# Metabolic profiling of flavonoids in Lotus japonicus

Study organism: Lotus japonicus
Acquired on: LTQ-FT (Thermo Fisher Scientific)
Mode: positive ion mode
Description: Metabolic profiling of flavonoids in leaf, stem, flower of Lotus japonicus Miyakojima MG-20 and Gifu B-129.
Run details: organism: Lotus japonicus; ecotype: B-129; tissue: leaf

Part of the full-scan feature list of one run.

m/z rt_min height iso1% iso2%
515.7670 19.39 1.1e4 59 -
687.3534 19.39 9.5e3 92 -
540.9462 19.39 9.4e3 - -
516.0178 19.39 8.5e3 - -
606.2362 19.41 1.4e4 19 -
235.1803 19.42 1.9e4 14 -
562.3410 19.42 7.8e3 - -
347.1310 19.46 2.0e4 - -
382.1706 19.46 1.0e4 - -
342.1756 19.48 2.2e4 - -
671.2726 19.48 7.9e3 - -
814.9867 19.51 9.3e3 34 98
1118.7203 19.53 1.1e4 - -
235.1802 19.55 1.5e4 - -
309.9974 19.57 1.6e4 11 -
249.2058 19.57 1.3e4 - -
623.1795 19.60 1.5e4 29 -
308.0004 19.64 1.5e4 - -
249.2058 19.66 1.4e4 - -
538.1798 19.71 1.6e4 45 -
283.0973 19.71 1.2e4 - -
603.1702 19.71 1.2e4 - -
376.0378 19.72 2.2e4 - -
573.1382 19.72 9.1e3 - -
890.3665 19.74 8.7e3 - -
416.6191 19.76 1.3e4 - -
279.0860 19.76 1.2e4 - -
543.1760 19.77 1.9e4 - -
309.9974 19.77 1.8e4 - -
269.0934 19.77 1.4e4 - -
530.2026 19.77 1.3e4 - -
414.1368 19.77 1.2e4 - -
409.1812 19.77 9.1e3 - -
269.0954 19.79 2.4e4 - -
261.1158 19.79 1.4e4 - -
422.1590 19.79 1.2e4 - -
235.1803 19.79 8.6e3 - -
415.6276 19.80 8.9e3 - -
417.6286 19.82 9.3e3 - -
408.6329 19.83 2.0e4 - -
545.6745 19.83 1.8e4 - -
547.1769 19.83 1.3e4 - -
259.6072 19.83 1.0e4 - -
270.5978 19.83 7.8e3 52 -
298.0685 19.85 2.0e4 - -
269.3441 19.85 7.7e3 - -
287.0723 19.85 7.6e3 - -
422.6199 19.86 2.4e4 - -
439.1918 19.86 1.8e4 - -
405.2071 19.86 9.4e3 - -
259.6105 19.88 1.6e4 - -
539.6960 19.88 1.4e4 - -
540.1879 19.88 1.3e4 - -
269.3467 19.88 1.3e4 - -
278.1424 19.90 2.4e4 - -
269.0974 19.90 2.2e4 - -
400.6501 19.90 1.2e4 - -
204.3193 19.90 8.8e3 - -
259.6092 19.91 2.6e4 - -
421.1238 19.91 2.0e4 - -
572.1292 19.91 1.9e4 - -
261.1160 19.91 1.8e4 - -
249.2057 19.91 1.3e4 - -
545.1798 19.91 9.2e3 - -
444.1475 19.91 7.5e3 - -
547.1819 19.93 1.4e4 - -
421.6205 19.94 2.5e4 40 -
269.3480 19.94 9.7e3 - -
270.6003 19.96 1.5e4 34 -
531.1967 19.96 1.3e4 58 -
530.7041 19.96 1.0e4 - -
278.1427 19.97 1.8e4 - -
298.0684 19.97 1.4e4 - -
409.6419 19.97 9.7e3 - -
304.6414 19.97 8.0e3 - -
279.0860 19.99 1.4e4 - -
249.2056 19.99 1.2e4 - -
405.2078 19.99 7.9e3 - -
416.6192 20.01 1.1e4 - -
287.0722 20.01 8.6e3 - -
603.1703 20.02 1.1e4 - -
235.1802 20.07 1.4e4 - -
380.0320 20.07 8.8e3 - -
249.2057 20.12 1.3e4 17 -
235.1802 20.15 1.5e4 15 -
308.0004 20.19 1.4e4 - -
436.1744 20.19 9.5e3 - -
282.0947 20.21 1.4e4 - -
423.2579 20.33 7.8e3 36 -
378.0349 20.35 2.6e4 - -
376.0378 20.35 2.5e4 - -
249.2058 20.39 1.4e4 - -
309.9974 20.40 1.5e4 - -
235.1802 20.40 1.4e4 - -
987.4614 20.40 9.7e3 31 -
308.0004 20.44 1.6e4 - -
376.0378 20.51 2.3e4 - -
249.2057 20.55 1.3e4 - -
411.1971 20.57 8.1e3 - -
416.1524 20.58 7.6e3 - -
540.9464 20.66 9.3e3 - -
380.0319 20.67 8.1e3 - -
249.2058 20.69 1.3e4 - -
271.1877 20.71 1.6e4 - -
309.9974 20.78 1.6e4 - -
249.2058 20.78 1.5e4 - -
376.0378 20.81 2.5e4 17 14
271.1877 20.85 1.6e4 - -
304.6405 20.88 7.9e3 - -
376.0379 20.92 2.5e4 18 -
235.1803 20.92 1.8e4 - -
436.1746 20.92 1.4e4 - -
309.9975 20.96 1.3e4 - -
380.0319 20.96 7.8e3 - -
308.0004 21.03 1.6e4 - -
746.2341 21.12 1.7e4 35 7
380.0319 21.12 9.0e3 - -
751.1894 21.14 7.5e3 34 -
271.1877 21.16 1.6e4 - -
442.1970 21.19 8.7e3 21 -
730.1660 21.25 9.1e3 18 -
308.0004 21.27 1.5e4 - -
595.9730 21.32 8.4e3 48 -
271.1877 21.34 1.5e4 - -
235.1803 21.38 1.6e4 17 -
308.0004 21.38 1.5e4 - -
603.2602 21.43 8.5e3 - -
309.9975 21.45 1.6e4 - -
260.1125 21.45 1.0e4 - -
308.0003 21.52 1.4e4 - -
436.1745 21.52 1.3e4 24 -
260.1126 21.58 8.5e3 - -
376.0379 21.67 2.6e4 - -
309.9973 21.67 1.5e4 - -
308.0003 21.67 1.5e4 - -
235.1803 21.69 1.6e4 - -
304.6405 21.69 7.8e3 - -
271.1877 21.72 1.6e4 16 -
380.0319 21.72 7.9e3 - -
378.0349 21.85 2.8e4 - -
309.9974 21.85 1.5e4 - -
308.0004 21.87 1.5e4 - -
818.9809 21.92 2.3e4 31 35
374.1695 21.92 1.0e4 41 -
304.6404 21.92 9.4e3 22 -
540.6119 21.94 1.1e4 - -
812.9895 21.96 1.6e4 42 -
309.9974 21.96 1.5e4 - -
557.2113 21.96 7.5e3 - -
271.1877 21.99 1.5e4 16 -
1119.7236 21.99 9.6e3 - -
235.1802 22.03 1.6e4 17 -
249.2058 22.10 1.5e4 - -
308.0004 22.12 1.5e4 - -
309.9974 22.19 1.5e4 - -
271.1877 22.23 1.8e4 - -
497.1874 22.23 9.7e3 - -
376.0378 22.26 2.5e4 - -
308.0004 22.26 1.7e4 21 91
235.1803 22.28 1.6e4 - -
441.2076 22.32 7.6e3 - -
271.1878 22.37 1.7e4 15 -
249.2058 22.50 1.5e4 - -
458.1919 22.57 9.4e3 32 -
464.2171 22.64 2.2e4 21 -
816.9840 22.66 1.7e4 27 48
235.1803 22.66 1.7e4 18 -
249.2058 22.66 1.3e4 - -
304.6405 22.66 1.1e4 30 -
376.0379 22.68 2.5e4 - -
309.9975 22.68 1.6e4 - -
535.5315 22.68 9.8e3 - -
607.2016 22.69 2.0e4 22 -
308.0003 22.69 1.5e4 - -
359.1311 22.69 8.6e3 - -
757.2176 22.69 8.6e3 - -
579.7331 22.71 8.6e3 - -
300.0842 22.74 8.9e3 - -
275.1029 22.74 7.6e3 - -
271.1108 22.76 1.9e4 - -
420.1504 22.77 2.2e4 - -
424.6442 22.77 1.6e4 - -
261.6242 22.77 1.1e4 - -
549.2113 22.77 1.1e4 - -
555.2119 22.77 9.1e3 34 -
542.7146 22.79 2.4e4 - -
550.1987 22.79 2.1e4 - -
419.6421 22.79 1.1e4 - -
275.1048 22.79 1.1e4 - -
612.1738 22.79 7.9e3 - -
424.1748 22.79 7.8e3 - -
423.6456 22.81 2.4e4 50 -
300.0840 22.81 1.3e4 - -
425.6435 22.81 1.2e4 - -
411.6567 22.82 1.8e4 - -
494.1447 22.82 1.0e4 - -
271.3638 22.82 9.9e3 - -
541.2150 22.82 9.2e3 - -
325.1125 22.82 9.1e3 - -
468.1454 22.84 1.5e4 - -
272.6138 22.84 9.7e3 44 -
336.3921 22.84 9.1e3 - -
425.1455 22.84 7.9e3 - -
261.6250 22.85 2.5e4 30 -
534.2341 22.85 2.4e4 50 -
261.6259 22.85 2.3e4 32 -
541.1524 22.85 2.0e4 28 -
271.1132 22.85 1.8e4 - -
272.6158 22.85 1.6e4 26 -
300.0841 22.85 1.4e4 - -
544.2193 22.85 1.3e4 45 -
549.7102 22.85 1.3e4 - -
536.1971 22.85 1.2e4 - -
420.6486 22.85 1.1e4 - -
550.7002 22.85 1.1e4 - -
412.6658 22.85 1.1e4 - -
424.1746 22.85 1.1e4 25 -
680.7695 22.85 9.9e3 - -
675.1889 22.85 8.4e3 - -
419.1498 22.85 8.2e3 - -
547.2074 22.85 8.1e3 - -
567.2137 22.87 2.4e4 - -
808.3281 22.87 1.4e4 - -
803.3437 22.87 1.3e4 75 -
554.1956 22.87 1.1e4 50 40
553.7061 22.87 9.0e3 - -
275.1060 22.87 8.9e3 - -
674.2881 22.87 8.3e3 - -
587.2197 22.87 7.8e3 - -
425.1459 22.88 7.9e3 - -
271.3626 22.90 1.2e4 - -
272.6170 22.90 1.2e4 27 -
892.3828 22.90 1.1e4 - -
551.7121 22.90 9.3e3 - -
309.9975 22.92 1.8e4 - -
541.2796 22.92 9.2e3 - -
304.6420 22.92 8.1e3 42 -
260.1126 22.92 7.6e3 - -
941.9304 22.95 1.7e4 87 -
608.2154 22.95 8.9e3 - -
609.2672 22.96 1.6e4 - -
611.2869 22.96 9.8e3 - -
747.4760 22.98 7.7e3 - -
308.0004 23.00 1.6e4 - -
284.1072 23.01 1.5e4 - -
235.1802 23.05 1.5e4 16 -
872.0549 23.05 9.7e3 - -
814.9868 23.06 1.6e4 27 95
818.9809 23.06 8.5e3 35 28
847.8904 23.08 1.1e4 83 -
235.1803 23.10 1.6e4 15 -
308.0003 23.13 1.5e4 19 -
540.6119 23.17 1.4e4 82 -
235.1802 23.20 1.6e4 - -
474.1659 23.20 1.0e4 41 -
405.2076 23.22 7.9e3 - -
309.9974 23.24 1.6e4 - -
271.1877 23.25 1.7e4 - -
308.0004 23.25 1.4e4 - -
308.0003 23.38 1.4e4 19 -
308.0004 23.49 1.5e4 - -
271.1877 23.52 1.6e4 - -
411.1971 23.52 1.2e4 17 -
416.1525 23.54 1.2e4 19 -
309.9975 23.55 1.6e4 - -
235.1803 23.58 1.8e4 18 -
596.2544 23.58 8.0e3 - -
601.2098 23.59 9.1e3 - -
860.3482 23.61 1.0e4 112 -
816.3345 23.70 1.5e4 146 -
612.7538 23.70 8.9e3 - -
249.2058 23.74 1.6e4 - -
355.8853 23.79 1.5e4 - -
308.0004 23.82 2.0e4 - -
355.7830 23.82 9.7e3 - -
235.1802 23.84 2.1e4 - -
296.5702 23.84 1.6e4 - -
271.1878 23.85 2.1e4 21 -
719.3569 23.85 1.3e4 - -
894.9532 23.85 1.1e4 - -
509.1227 23.87 2.5e4 - -
712.9697 23.87 2.0e4 - -
722.3505 23.87 1.2e4 - -
719.7583 23.87 1.1e4 - -
890.1812 23.87 8.8e3 - -
1158.4789 23.87 8.5e3 - -
707.6295 23.87 8.4e3 - -
296.8209 23.88 2.7e4 - -
722.5515 23.88 2.5e4 - -
355.7837 23.88 2.4e4 32 -
663.1545 23.88 1.7e4 - -
356.0813 23.88 1.5e4 - -
444.7294 23.88 1.2e4 - -
722.7518 23.88 1.1e4 - -
237.3247 23.88 1.0e4 - -
593.6207 23.88 9.6e3 - -
714.9664 23.88 9.0e3 - -
237.2566 23.88 8.8e3 - -
235.1802 23.90 1.9e4 - -
1186.6088 23.90 1.8e4 - -
296.9051 23.90 1.4e4 - -
1186.9424 23.90 1.3e4 - -
634.6737 23.90 7.8e3 - -
311.9946 23.90 7.5e3 - -
889.4294 23.92 1.8e4 82 -
662.9537 23.92 1.8e4 - -
719.5572 23.92 1.6e4 - -
596.1403 23.92 1.2e4 - -
355.7801 23.92 1.1e4 71 -
596.3077 23.92 1.1e4 - -
723.1517 23.92 1.0e4 - -
599.7987 23.92 9.0e3 - -
356.1816 23.92 8.1e3 - -
508.6846 23.92 7.5e3 - -
296.6515 23.93 2.4e4 32 -
355.8808 23.93 2.2e4 - -
355.9809 23.93 2.2e4 - -
356.1854 23.93 1.9e4 - -
309.9975 23.93 1.7e4 - -
296.9038 23.93 1.5e4 - -
636.8270 23.93 1.3e4 - -
663.3550 23.93 1.2e4 - -
237.2581 23.93 1.2e4 - -
296.5672 23.93 1.2e4 36 -
889.1788 23.93 1.1e4 152 -
444.7326 23.93 1.1e4 39 -
724.9508 23.93 1.0e4 - -
715.1671 23.93 1.0e4 - -
237.2549 23.93 9.4e3 - -
296.9862 23.93 8.7e3 - -
707.8802 23.93 8.7e3 - -
579.7433 23.93 8.4e3 - -
719.9587 23.93 8.2e3 - -
356.2837 23.93 8.1e3 - -
444.9802 23.93 7.9e3 - -
508.8273 23.93 7.7e3 - -
625.1760 23.95 1.2e4 - -
380.0320 23.95 1.0e4 - -
724.3506 23.95 1.0e4 - -
237.3251 23.95 9.9e3 - -
636.9943 23.95 8.7e3 - -
1185.2728 23.96 1.8e4 202 -
249.2059 23.96 1.8e4 - -
509.2658 23.96 1.3e4 - -
662.7528 23.96 1.3e4 - -
595.9734 23.96 1.1e4 - -
444.8546 23.96 1.0e4 - -
724.7511 23.96 1.0e4 - -
593.9640 23.98 1.4e4 - -
895.2036 23.98 8.9e3 - -
237.2586 23.98 7.6e3 - -
595.1156 24.00 1.3e4 - -
724.5506 24.00 1.2e4 - -
602.2939 24.00 9.5e3 - -
602.4611 24.00 8.2e3 - -
271.1878 24.01 2.3e4 - -
595.3161 24.01 1.1e4 - -
308.0005 24.03 1.8e4 - -
249.2058 24.03 1.8e4 - -
235.1803 24.06 1.9e4 - -
728.3072 24.09 2.1e4 123 -
795.1948 24.09 1.4e4 33 -
309.9975 24.13 1.7e4 - -
378.2082 24.14 9.9e3 52 -
684.2929 24.16 9.5e3 - -
684.6273 24.25 9.8e3 - -
802.8921 24.25 7.5e3 - -
304.6406 24.26 8.2e3 22 -
264.6340 24.26 8.0e3 - -
642.7162 24.26 7.7e3 - -
235.1803 24.28 2.1e4 - -
264.5525 24.28 1.1e4 - -
684.5656 24.28 1.1e4 - -
684.7662 24.28 1.0e4 - -
317.3630 24.30 2.0e4 - -
1057.2033 24.30 1.3e4 157 -
396.8289 24.30 1.1e4 - -
806.8849 24.30 1.0e4 - -
317.3602 24.30 9.7e3 33 -
396.5773 24.30 8.7e3 44 -
317.5637 24.31 2.8e4 - -
264.7202 24.31 1.9e4 - -
264.6360 24.31 1.8e4 - -
317.4607 24.31 1.5e4 - -
645.7095 24.31 1.4e4 - -
317.6640 24.31 1.3e4 - -
264.5535 24.31 1.3e4 26 -
317.5611 24.31 1.3e4 - -
396.7035 24.31 1.3e4 - -
642.5152 24.31 1.1e4 - -
640.2788 24.31 9.6e3 - -
211.6439 24.31 7.8e3 - -
647.3081 24.31 7.7e3 - -
645.9104 24.31 7.6e3 - -
396.5787 24.31 7.6e3 51 -
271.1878 24.33 2.1e4 - -
529.5979 24.33 1.9e4 - -
309.9974 24.33 1.7e4 - -
948.9380 24.33 1.1e4 84 -
264.8039 24.33 9.5e3 - -
